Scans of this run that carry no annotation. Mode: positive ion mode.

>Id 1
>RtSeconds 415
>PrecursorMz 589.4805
395.3613=100
589.4733=89
226.2160=76
170.1537=58
396.3634=30
227.2200=27
389.3010=18
210.1034=13
340.2153=10
445.3629=10
446.3537=10
547.3474=10
463.3681=9
171.1537=9
//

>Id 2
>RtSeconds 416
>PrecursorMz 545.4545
395.3625=100
226.2157=88
170.1526=59
545.4505=50
396.3657=23
345.2730=18
401.3364=16
227.2198=11
503.3210=8
346.2585=8
543.3874=7
269.2575=7
419.3461=6
171.1561=6
//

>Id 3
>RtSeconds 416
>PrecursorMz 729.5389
663.4658=100
664.4728=55
729.5369=43
133.0858=30
725.4675=25
177.1138=23
726.4717=17
270.3141=17
727.4710=16
685.4543=16
547.3377=16
665.4642=16
619.4296=14
265.1588=13
//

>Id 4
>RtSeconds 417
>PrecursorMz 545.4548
226.2162=100
395.3628=84
170.1542=66
396.3681=35
345.2723=20
227.2205=15
503.3291=14
401.3428=14
171.1571=13
228.2215=12
419.3470=11
402.3286=10
346.2542=10
543.3875=9
//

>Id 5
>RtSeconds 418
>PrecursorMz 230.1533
230.1514=100
145.0142=17
139.0511=13
189.0450=7
200.0925=7
145.9285=6
210.1368=6
98.9683=6
127.0003=6
138.0414=6
149.0125=5
167.0367=5
185.1730=5
//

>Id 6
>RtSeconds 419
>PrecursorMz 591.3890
589.4277=100
591.3857=86
318.2083=10
309.2033=9
523.4073=5
515.3814=5
340.2232=4
548.3596=4
509.3988=3
226.2117=3
415.2562=3
588.3458=3
442.2947=2
391.1263=2
//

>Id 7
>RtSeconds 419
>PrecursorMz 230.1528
230.1498=100
139.0485=15
189.0453=15
208.1391=14
128.9513=13
151.0431=9
113.1293=8
130.1212=8
160.0956=8
111.1167=7
145.0163=6
187.0355=6
217.1444=6
228.2698=6
//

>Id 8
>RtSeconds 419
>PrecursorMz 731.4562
663.4644=100
664.4642=40
729.5446=26
177.1115=23
665.4673=23
133.0867=21
183.2113=15
353.2120=14
547.3327=13
685.4453=13
221.1373=12
315.2877=11
283.1618=11
728.4802=11
//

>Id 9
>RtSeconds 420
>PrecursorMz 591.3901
589.4264=100
591.3840=70
318.2046=5
547.3533=5
515.3889=4
548.3543=4
318.7052=3
588.3382=2
210.1034=2
143.0525=2
570.3331=2
//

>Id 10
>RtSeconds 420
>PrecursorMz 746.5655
746.5563=100
177.1116=13
729.5344=13
397.2346=10
221.1346=9
486.2595=9
281.2055=8
663.4794=8
133.0871=8
220.9410=8
459.3057=8
550.2695=7
744.2736=7
513.2601=7
//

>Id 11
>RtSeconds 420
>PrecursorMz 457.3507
457.3474=100
255.2328=12
314.2609=10
361.3210=9
275.1084=8
329.2867=8
455.3335=8
312.7068=7
171.1513=7
170.1544=7
312.2600=7
371.7577=6
258.2334=6
315.0694=6
//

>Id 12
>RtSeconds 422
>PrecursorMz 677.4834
677.4767=100
635.3944=14
189.0384=10
596.2255=7
614.1622=6
170.0749=6
500.3469=6
675.4692=6
220.0837=6
485.2424=6
578.0782=6
450.8225=6
499.2123=6
674.5347=5
//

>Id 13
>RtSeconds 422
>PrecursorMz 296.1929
296.1922=100
189.0430=14
161.0652=12
277.0991=9
183.0746=7
233.0684=7
205.0894=7
207.0513=7
215.0631=5
259.0828=5
234.0675=4
145.0162=4
265.8970=3
251.0798=3
//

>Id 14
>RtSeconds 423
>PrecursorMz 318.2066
318.2034=100
233.0673=19
277.0916=11
152.0622=9
316.2050=9
278.1004=9
239.1741=9
205.0865=8
227.1014=8
189.0395=8
278.1236=8
120.0811=7
264.1150=7
296.1919=7
//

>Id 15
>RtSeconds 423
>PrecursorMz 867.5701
867.5643=100
255.2309=6
864.6186=4
485.2422=4
318.1968=3
639.3822=3
135.1151=3
617.2474=3
362.2299=3
863.6119=3
256.2350=2
799.8256=2
261.1090=2
547.2255=2
//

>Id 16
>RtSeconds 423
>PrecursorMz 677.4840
677.4780=100
485.2496=7
99.0316=5
618.4572=5
227.2004=4
362.2337=4
369.2142=4
127.1100=4
133.0852=4
149.1313=4
239.1741=4
617.4600=4
657.4239=4
365.3009=4
//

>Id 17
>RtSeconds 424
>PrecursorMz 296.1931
296.1918=100
233.0679=14
189.0431=11
205.0900=9
161.0601=9
183.0776=8
251.0812=6
277.0948=6
206.1028=4
163.0379=4
215.0558=3
264.0702=3
229.0706=3
145.0191=3
//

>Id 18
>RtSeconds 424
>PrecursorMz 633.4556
633.4535=100
631.4195=28
591.3736=6
539.8302=4
591.9778=4
318.2004=4
365.1684=4
241.1053=3
349.1721=3
167.1113=3
425.1601=3
165.0619=3
259.1129=3
539.1783=3
//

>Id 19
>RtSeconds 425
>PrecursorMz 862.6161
255.2316=100
862.6058=68
256.2353=21
860.4879=17
485.2445=14
252.1758=13
209.1974=12
795.5543=12
275.2505=11
859.5677=11
487.2619=11
95.0935=11
257.2357=10
823.7853=10
//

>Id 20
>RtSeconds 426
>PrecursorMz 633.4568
633.4542=100
631.4151=15
591.3943=6
505.6063=4
237.1717=4
281.1125=4
242.9908=4
209.0677=4
462.2502=4
354.2294=4
557.3242=3
385.2679=3
66.8847=3
249.1789=3
//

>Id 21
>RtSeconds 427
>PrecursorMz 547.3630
545.4027=100
547.3586=73
503.3264=6
283.1750=4
504.3250=3
233.0710=2
100.1142=2
250.1640=2
//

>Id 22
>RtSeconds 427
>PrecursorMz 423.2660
423.2620=100
239.1486=40
421.3500=37
420.7567=17
420.2532=15
133.0857=12
240.1484=10
255.2328=9
196.0883=8
271.2676=6
134.0923=5
421.2499=5
126.1337=4
233.0628=4
//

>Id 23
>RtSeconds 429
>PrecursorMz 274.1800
274.1794=100
233.0702=15
183.0793=13
139.0509=11
189.0406=9
161.0690=9
207.0541=8
259.2119=7
272.3006=6
237.0612=6
170.1349=6
152.0623=6
51.9270=5
161.0513=5
//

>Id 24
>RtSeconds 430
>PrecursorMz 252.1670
252.1648=100
161.0631=15
230.1576=8
189.0418=7
233.0686=6
145.0144=6
139.0494=5
213.0052=3
217.1998=2
100.9920=2
153.0872=2
216.1802=2
231.1563=2
125.0561=2
//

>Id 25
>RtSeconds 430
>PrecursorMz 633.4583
633.4528=100
631.4130=18
123.1140=4
553.4207=4
616.4114=4
89.0591=4
162.1086=4
399.2378=4
555.4499=4
147.1110=4
266.2409=4
618.4143=4
293.1478=4
603.8752=4
//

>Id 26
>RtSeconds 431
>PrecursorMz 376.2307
376.2284=100
233.0706=13
174.0726=13
152.0592=11
196.0845=10
255.2289=10
277.0963=9
321.1211=8
195.1231=8
218.0983=6
271.1299=6
175.0772=6
189.0429=5
374.2651=5
//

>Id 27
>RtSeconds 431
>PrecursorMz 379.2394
379.2364=100
376.2277=41
376.7281=31
377.2336=18
174.0719=10
139.0531=8
255.2307=8
196.0849=7
277.0999=7
249.1155=7
195.1231=6
161.0647=6
221.1362=5
189.0396=5
//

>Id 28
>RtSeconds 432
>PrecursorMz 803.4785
735.4835=100
736.4865=39
737.4811=11
803.4735=7
721.5026=4
758.4849=4
738.4940=3
547.2674=3
735.3779=3
733.1827=3
736.5816=3
386.2208=2
624.2583=2
255.2299=2
//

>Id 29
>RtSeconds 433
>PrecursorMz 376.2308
376.2281=100
195.1207=49
174.0725=18
196.0830=13
255.2298=12
321.1176=12
374.2639=12
218.0995=10
153.0669=10
152.0573=9
139.0493=8
161.0612=8
332.2004=8
332.6976=7
//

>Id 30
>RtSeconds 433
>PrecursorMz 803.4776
735.4823=100
736.4861=29
737.4893=17
721.5079=8
803.4691=8
321.9209=6
758.4709=5
564.1521=5
226.9483=5
669.4909=5
286.0724=4
387.3168=4
323.1612=4
552.3022=4
//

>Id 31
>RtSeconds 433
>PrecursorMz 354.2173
354.2156=100
189.0403=11
255.2292=10
277.0974=9
233.0680=9
174.0717=8
152.0597=7
183.0777=6
196.0853=6
256.2294=6
205.0889=5
352.2845=4
145.0154=4
161.0656=4
//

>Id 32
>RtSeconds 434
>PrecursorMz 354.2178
354.2158=100
174.0714=13
255.2302=12
233.0684=12
277.0948=8
152.0583=8
196.0844=4
321.1223=4
218.0972=4
189.0437=3
139.0482=3
145.0170=3
352.2876=3
205.0898=3
//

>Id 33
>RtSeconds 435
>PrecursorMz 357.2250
354.7177=100
355.2803=33
354.2164=33
357.2258=27
355.2173=25
255.2315=12
196.0835=10
233.0689=10
161.0639=9
130.0462=9
234.0730=9
256.2313=8
277.0928=7
189.0386=6
//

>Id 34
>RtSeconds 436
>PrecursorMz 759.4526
691.4581=100
692.4637=59
759.4591=14
693.4674=11
503.2325=6
755.4516=5
256.2326=5
344.2945=4
521.7913=4
217.0975=4
713.4980=4
257.2386=4
309.2081=4
453.1846=4
//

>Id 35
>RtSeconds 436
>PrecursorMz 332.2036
332.2025=100
255.2296=12
233.0710=8
227.1078=8
196.0826=7
152.0569=7
189.0385=6
321.1224=5
174.0740=5
139.0518=4
277.0919=4
256.2315=3
278.0906=3
205.0888=3
//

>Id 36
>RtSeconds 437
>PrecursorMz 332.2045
332.2023=100
174.0717=16
255.2306=11
233.0695=11
189.0417=9
205.0922=7
145.0169=7
227.1033=6
196.0846=6
277.0931=5
218.1005=5
152.0590=4
161.0585=4
139.0536=3
//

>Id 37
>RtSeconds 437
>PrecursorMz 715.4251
647.4349=100
648.4329=23
649.4389=12
255.2288=10
459.2216=3
650.4457=3
170.1530=2
713.5096=2
//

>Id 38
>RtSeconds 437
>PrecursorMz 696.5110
693.4659=100
255.2305=74
692.4642=72
625.4518=66
256.2334=29
626.4531=20
694.4724=19
627.4512=10
177.1119=8
133.0847=7
521.1911=6
257.2362=6
109.1012=6
693.3768=6
//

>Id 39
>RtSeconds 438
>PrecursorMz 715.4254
647.4318=100
648.4387=43
255.2299=13
649.4430=13
715.4191=5
647.3488=5
459.2187=5
413.2324=4
413.1798=4
226.9546=4
494.2231=3
170.1492=3
314.2648=3
615.0641=3
//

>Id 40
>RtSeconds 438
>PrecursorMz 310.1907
310.1890=100
255.2316=12
183.0748=11
233.0683=10
205.0913=9
152.0560=6
277.0979=5
161.0611=5
174.0712=4
189.0423=3
139.0512=3
288.1671=3
295.1075=2
207.0609=2
//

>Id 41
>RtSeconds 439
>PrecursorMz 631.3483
631.3471=100
511.3954=85
255.2318=71
256.2347=58
512.4056=39
628.5013=27
257.2484=22
628.4541=18
459.4373=16
529.2799=14
492.9054=14
340.1991=14
612.4951=13
629.4287=13
//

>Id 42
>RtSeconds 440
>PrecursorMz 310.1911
310.1893=100
205.0877=11
255.2304=8
233.0695=8
174.0712=6
277.0948=6
145.0158=6
183.0785=5
189.0408=5
153.0654=4
196.0858=3
163.0249=2
161.0608=2
152.0573=2
//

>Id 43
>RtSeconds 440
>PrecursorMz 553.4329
255.2309=100
537.3989=25
256.2344=19
553.4301=11
551.2607=9
133.0868=8
371.2236=7
257.2372=4
509.2936=4
493.2538=4
538.4048=4
551.7471=4
320.6694=4
551.3606=4
//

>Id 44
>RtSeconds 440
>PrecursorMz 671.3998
603.4060=100
604.4108=35
255.2341=11
605.4162=6
256.2337=5
606.4112=4
669.4730=3
669.4113=3
669.3721=2
177.1139=2
625.3992=2
608.1638=2
401.0527=2
463.5135=2
//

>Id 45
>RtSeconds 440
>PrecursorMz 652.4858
255.2312=100
649.4409=60
581.4249=37
256.2362=23
582.4255=21
648.4362=21
650.4416=13
257.2368=7
135.0968=4
537.4050=4
649.3639=4
210.1281=4
300.2759=3
583.4222=3
//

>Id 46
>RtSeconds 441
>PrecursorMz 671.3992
603.4062=100
604.4104=22
255.2294=13
605.4172=8
669.4661=4
625.3842=4
655.4919=4
163.1140=4
414.1718=3
668.4473=3
626.0013=3
667.5172=3
227.2126=3
281.2560=3
//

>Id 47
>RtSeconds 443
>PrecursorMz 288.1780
288.1758=100
183.0764=13
286.3091=13
161.0621=7
189.0430=5
255.2293=4
233.0683=4
277.0963=3
152.0572=3
251.0714=3
139.0493=2
130.0438=2
259.0855=2
100.9872=2
//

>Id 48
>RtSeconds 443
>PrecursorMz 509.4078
427.3357=100
255.2319=49
428.3425=35
327.2011=29
177.1118=16
509.4048=13
227.1956=11
133.0867=11
429.3492=9
328.1984=8
315.2819=7
288.1762=6
221.1391=6
296.6991=6
//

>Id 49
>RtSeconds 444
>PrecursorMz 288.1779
288.1756=100
286.3098=30
183.0769=10
233.0692=6
189.0413=6
161.0638=5
145.0167=4
277.0943=4
255.2259=3
185.0697=3
256.2321=3
182.0650=2
251.0783=2
161.1251=2
//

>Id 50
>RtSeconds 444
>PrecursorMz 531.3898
531.3833=100
529.2751=12
288.1718=6
255.2311=5
288.6825=2
496.3084=2
172.0690=2
529.4030=2
321.1107=2
329.2144=2
177.1181=2
471.3134=2
219.0810=2
280.1850=2
//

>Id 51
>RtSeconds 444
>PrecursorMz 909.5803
909.5777=100
172.1392=12
226.9502=10
615.4332=8
328.2364=7
883.4763=7
375.0766=6
813.9016=6
463.1267=6
836.1392=6
839.9130=6
780.4899=6
294.1300=6
804.5089=6
//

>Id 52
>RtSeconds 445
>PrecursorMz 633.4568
633.4536=100
631.4138=57
631.3450=49
255.2337=14
512.3979=13
408.3024=13
617.4445=10
511.3918=10
469.3495=10
631.2203=9
471.2746=8
331.3303=8
123.1162=7
264.0371=7
//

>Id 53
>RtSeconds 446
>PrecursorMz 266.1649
266.1640=100
161.0629=15
189.0420=7
139.0517=7
233.0680=7
264.2362=4
207.0503=4
145.0166=4
148.0589=3
161.0219=3
260.1771=3
230.1649=3
163.0553=3
251.0766=3
//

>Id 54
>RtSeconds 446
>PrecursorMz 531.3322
531.3294=100
529.2792=20
529.4035=6
288.1794=5
465.3802=4
496.2866=3
402.1927=3
233.0667=3
183.0837=3
120.1072=3
227.2393=3
295.6956=3
497.7864=3
186.0838=3
//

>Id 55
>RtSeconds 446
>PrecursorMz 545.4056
545.3994=100
337.1100=7
412.8922=5
158.9692=5
340.0787=5
367.1557=5
542.4062=5
236.0631=5
480.9811=5
430.7421=5
434.1567=5
139.1494=5
338.2899=5
117.0686=5
//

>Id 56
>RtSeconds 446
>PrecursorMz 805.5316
805.5273=100
221.0239=12
401.1875=12
803.6404=10
264.1699=9
535.2285=9
641.2706=9
359.2322=9
786.5295=9
300.1340=8
453.1841=8
229.1876=8
386.8902=8
592.2961=8
//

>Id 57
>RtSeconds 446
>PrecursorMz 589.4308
589.4252=100
586.4598=9
467.2180=8
587.3711=8
573.4070=6
586.3822=6
165.1664=6
484.3261=6
191.0002=5
142.0616=5
200.2020=5
257.2448=5
301.1520=5
353.0910=5
//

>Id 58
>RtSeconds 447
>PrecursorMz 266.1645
266.1628=100
161.0624=11
139.0493=4
233.0686=3
244.1522=3
189.0429=2
207.0578=2
145.0155=2
255.2567=1
110.1055=1
133.1006=1
163.0281=1
129.0900=1
191.0662=1
//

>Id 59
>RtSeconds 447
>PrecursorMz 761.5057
761.4990=100
362.9423=4
103.0769=4
297.1451=4
266.1631=4
184.9859=4
205.1605=4
322.2747=4
514.7673=4
758.6270=4
158.0145=4
186.9890=4
226.2114=4
750.4427=4
//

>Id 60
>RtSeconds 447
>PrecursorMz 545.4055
545.4009=100
353.0461=7
378.6586=7
500.4053=7
459.2717=7
207.1666=6
227.1973=6
310.1324=6
371.2514=6
516.3510=6
481.2752=6
529.3371=6
212.0681=6
313.2034=6
//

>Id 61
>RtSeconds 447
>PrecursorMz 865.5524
865.5490=100
171.1397=10
862.6115=3
625.2388=3
863.6227=3
226.9551=3
96.0887=3
417.1983=3
366.7248=2
863.5298=2
303.0858=2
748.2417=2
305.0814=2
201.9914=2
//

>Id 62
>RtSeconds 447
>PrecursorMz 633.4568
633.4528=100
631.4160=13
631.3342=13
198.1879=9
415.2817=8
453.3536=8
226.9634=7
479.2803=7
357.2733=7
581.8414=7
626.2395=7
137.1236=7
424.2403=7
626.4437=7
//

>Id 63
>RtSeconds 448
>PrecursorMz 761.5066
761.5010=100
759.4848=7
170.0828=4
117.0513=3
299.0797=3
314.9916=3
349.1824=3
592.3638=3
203.1045=3
552.2603=3
465.2624=3
294.0209=3
653.7696=3
418.8585=3
//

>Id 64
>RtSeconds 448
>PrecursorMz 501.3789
501.3731=100
261.1346=5
499.3861=5
436.2658=5
483.3779=5
250.2635=5
357.3070=5
480.8369=4
266.2052=4
499.3376=4
429.7842=4
320.8648=4
342.2279=4
400.0800=4
//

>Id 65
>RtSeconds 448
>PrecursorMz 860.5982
171.1373=100
860.5970=52
836.3065=8
367.1303=7
574.3283=7
470.1435=7
551.1897=6
282.1007=6
421.1713=6
843.5997=6
184.0423=6
303.0823=6
496.5570=6
781.5359=6
//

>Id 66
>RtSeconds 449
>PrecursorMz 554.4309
255.2323=100
471.3631=93
472.3643=56
554.4244=37
537.3975=31
227.2095=28
552.2692=28
551.3469=23
256.2320=23
228.1183=22
538.4101=21
471.4260=21
552.3645=20
177.1091=18
//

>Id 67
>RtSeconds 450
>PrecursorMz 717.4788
717.4750=100
713.5159=4
715.4388=4
282.2717=3
715.3802=3
648.4129=3
219.0757=2
647.4111=2
227.2007=2
547.5054=2
650.4316=2
636.2593=2
635.5889=2
715.3138=2
//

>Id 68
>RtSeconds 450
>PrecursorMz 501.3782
501.3745=100
499.3365=7
379.2520=6
360.4333=6
379.1667=5
355.2565=5
147.0727=5
478.2315=5
499.2314=5
245.9315=5
393.2035=5
325.0968=5
409.2732=5
343.2578=5
//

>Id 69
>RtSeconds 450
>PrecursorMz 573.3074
573.3023=100
453.3597=14
553.4479=9
571.4692=8
267.1150=8
571.3868=7
455.3737=6
526.6031=6
485.2120=6
223.1479=6
413.8762=5
226.2177=5
183.2147=5
203.1389=5
//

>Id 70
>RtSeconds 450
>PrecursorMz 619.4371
619.4379=100
617.4137=24
617.3278=19
547.2493=9
191.1023=9
220.9384=8
280.1423=8
448.3591=8
170.1558=8
233.0731=8
497.3818=7
236.1521=7
465.2418=7
109.0972=7
//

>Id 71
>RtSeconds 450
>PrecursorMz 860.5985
171.1358=100
199.1682=42
171.1635=37
133.0963=27
599.2829=26
609.4011=25
288.1538=22
308.2990=22
194.0964=21
317.2251=21
334.1156=21
404.2676=20
495.3301=20
707.0046=20
//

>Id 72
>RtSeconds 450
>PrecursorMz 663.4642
663.4586=100
661.3574=18
661.5401=12
206.0884=9
170.1506=9
248.0491=9
434.2113=9
582.2697=9
171.0631=8
389.2628=8
397.3068=8
643.3649=8
259.1224=8
377.2739=8
//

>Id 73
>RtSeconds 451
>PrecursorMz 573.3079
573.3003=100
453.3566=18
570.4542=7
395.3929=5
454.3646=5
177.1072=5
493.3416=5
209.0821=5
144.9395=4
361.0948=4
372.2497=4
186.1276=4
520.0286=4
571.4604=4
//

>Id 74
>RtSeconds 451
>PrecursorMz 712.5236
281.2445=100
712.5143=33
647.4144=24
708.5056=22
709.4499=19
229.0976=16
282.2530=15
353.1102=14
255.2539=13
710.4869=13
309.1628=13
130.0894=12
158.9669=11
263.0748=11
//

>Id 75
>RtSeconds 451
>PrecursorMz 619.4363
619.4304=100
617.3249=29
617.4060=20
476.1229=8
617.5011=8
543.8651=7
433.2206=7
501.1944=7
487.2747=7
600.4089=7
526.8315=7
552.3220=7
240.1480=6
329.1718=6
//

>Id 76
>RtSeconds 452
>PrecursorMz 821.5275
821.5229=100
819.5923=4
818.5778=4
128.1152=3
428.1567=3
817.5548=3
320.8761=2
573.3148=2
739.9634=2
804.5107=2
811.3162=2
264.9116=2
501.3726=2
392.2513=2
//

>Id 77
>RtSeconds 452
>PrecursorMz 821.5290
821.5220=100
817.5620=4
171.1387=2
753.4561=2
172.1406=2
678.3995=1
463.2388=1
819.5701=1
819.4304=1
184.1289=1
496.4245=1
217.0505=1
736.3129=1
333.1120=1
//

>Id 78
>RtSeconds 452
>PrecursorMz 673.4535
673.4498=100
555.4198=7
256.2372=2
419.2195=2
549.5701=2
204.0874=2
670.5024=2
163.0478=2
218.2132=2
282.2849=2
159.1098=2
405.9738=2
268.1672=2
671.9196=2
//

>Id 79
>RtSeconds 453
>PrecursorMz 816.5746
171.1376=100
816.5727=58
172.1394=29
814.4585=10
813.5315=10
219.1344=9
527.4069=8
468.3504=8
402.2849=7
659.3188=7
393.1993=7
567.2777=7
126.9643=7
136.9048=7
//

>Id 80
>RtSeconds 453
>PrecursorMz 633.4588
633.4522=100
631.2365=29
509.2573=9
510.2619=9
630.4100=9
573.3087=8
599.4286=8
257.2531=8
538.2444=7
445.3423=7
236.1795=7
391.2048=6
630.8956=6
315.2894=6
//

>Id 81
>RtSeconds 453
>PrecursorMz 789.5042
789.4994=100
787.4377=12
170.1557=12
787.4916=11
379.2207=10
787.6190=9
548.3669=9
675.3858=9
572.7751=9
786.5276=8
337.1673=8
198.1181=8
242.2869=8
691.5939=8
//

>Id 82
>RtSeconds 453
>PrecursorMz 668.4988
281.2449=100
668.4930=84
651.4600=25
282.2508=19
664.4312=17
664.4751=13
392.3630=11
665.5090=11
128.9500=11
393.2151=11
665.3814=11
315.2903=10
571.8895=10
303.1519=10
//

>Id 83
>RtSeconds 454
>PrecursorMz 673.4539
673.4503=100
671.4347=2
555.4230=2
419.2260=1
671.5901=1
413.2247=1
670.3231=1
471.3622=1
669.2627=1
438.4145=1
183.2039=1
655.8591=1
463.2007=1
519.3664=1
//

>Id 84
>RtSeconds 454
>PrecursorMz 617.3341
617.3305=100
615.4229=33
497.3824=9
615.3436=8
537.3710=7
614.4896=6
543.2991=6
327.2428=5
257.1909=5
235.1562=5
407.2023=5
303.1522=5
333.0833=5
211.0986=4
//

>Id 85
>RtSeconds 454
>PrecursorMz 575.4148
575.4103=100
573.3033=99
453.3545=22
267.1895=11
268.1577=10
286.2856=10
573.4334=10
573.4631=10
415.2622=8
494.4049=8
267.1615=7
493.4089=6
268.1968=6
495.3698=6
//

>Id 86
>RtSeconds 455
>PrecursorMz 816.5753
171.1360=100
816.5865=83
366.1997=25
813.5220=24
159.0724=22
735.5200=19
814.5445=19
454.2745=19
814.4943=18
547.3193=17
73.9148=16
123.0812=16
94.0706=15
365.2139=15
//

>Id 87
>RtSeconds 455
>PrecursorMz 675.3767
675.3721=100
673.4487=40
555.4284=5
672.5235=2
273.1839=2
673.3703=2
556.4115=1
604.4099=1
621.0665=1
95.0868=1
511.3991=1
247.0459=1
542.1492=1
546.5746=1
//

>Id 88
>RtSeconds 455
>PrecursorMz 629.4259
629.4233=100
245.1581=2
627.3622=2
281.2510=2
622.4462=2
272.1750=2
507.2502=2
159.1125=2
419.2383=2
375.1967=2
509.2368=2
199.2044=2
622.4958=2
552.2941=2
//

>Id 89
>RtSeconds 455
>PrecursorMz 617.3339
617.3297=100
615.4221=42
497.3813=12
537.3675=6
614.4881=5
423.3725=5
142.9362=4
615.3448=4
145.0954=4
177.1292=4
483.7446=4
538.3743=4
411.1114=4
615.5822=4
//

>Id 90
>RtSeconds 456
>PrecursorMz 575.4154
575.4091=100
573.3081=52
285.2776=22
573.3956=21
573.3565=17
227.2358=13
307.2115=12
415.7896=12
309.1978=11
279.7095=11
453.3529=10
519.2575=10
267.1764=10
343.3316=10
//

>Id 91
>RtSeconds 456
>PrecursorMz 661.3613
661.3575=100
659.4357=12
541.4046=10
227.2010=8
117.0925=6
444.9857=6
219.0227=5
317.1897=5
544.8218=5
564.2101=5
155.0119=5
258.0215=5
109.0972=5
134.1039=5
//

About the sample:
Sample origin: Cyanobacteria
Mass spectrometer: maXis
Preparation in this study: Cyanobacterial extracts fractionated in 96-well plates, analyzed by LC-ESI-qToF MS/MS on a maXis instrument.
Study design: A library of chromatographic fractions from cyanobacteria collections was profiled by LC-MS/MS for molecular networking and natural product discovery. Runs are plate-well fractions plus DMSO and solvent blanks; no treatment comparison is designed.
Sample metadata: method: LC-ESI-qToF MS/MS, maXis
Study: Cyanobacteria
Accession: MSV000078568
